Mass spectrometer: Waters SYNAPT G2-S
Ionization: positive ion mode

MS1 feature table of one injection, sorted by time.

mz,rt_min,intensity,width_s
313.3215,23.94,4.8e2,20
343.2931,23.94,4.5e2,77
290.1745,23.94,3.5e2,53
693.4502,23.94,3.5e2,48
611.3612,23.94,3.4e2,25
804.2583,23.94,3.4e2,28
327.3847,23.94,3.2e2,37
424.3600,23.94,3.0e2,45
832.6891,23.94,2.9e2,20
164.1059,23.94,2.9e2,28
122.9807,23.94,2.8e2,20
805.4093,24.00,4.2e2,57
153.0910,24.00,2.4e2,33
454.2115,24.00,2.3e2,20
101.0091,24.08,4.8e2,37
210.1755,24.08,3.3e2,37
184.1812,24.08,3.3e2,37
239.1745,24.08,3.2e2,17
828.2571,24.08,2.3e2,57
357.0130,24.14,4.1e2,110
567.3254,24.14,3.4e2,60
577.3661,24.22,5.6e2,105
517.3458,24.22,5.1e2,207
523.3007,24.22,4.6e2,97
374.3395,24.22,4.2e2,48
702.4126,24.22,3.9e2,53
810.7533,24.22,3.6e2,28
723.4663,24.22,3.5e2,40
644.4864,24.22,3.2e2,50
477.2982,24.28,3.8e2,44
547.3566,24.28,3.8e2,20
253.1427,24.28,3.3e2,28
388.3869,24.33,3.8e2,57
329.2076,24.33,3.1e2,33
711.2038,24.41,5.2e2,28
222.1688,24.41,3.8e2,57
225.1600,24.41,3.1e2,37
708.1231,24.47,9.3e2,28
218.1101,24.47,4.5e2,25
264.1946,24.47,3.2e2,37
848.7616,24.55,4.6e2,93
223.0635,24.55,3.8e2,25
278.9518,24.55,3.0e2,45
354.2808,24.61,6.1e2,32
809.7382,24.61,2.9e2,20
323.1270,24.61,2.9e2,33
399.2524,24.69,4.6e2,20
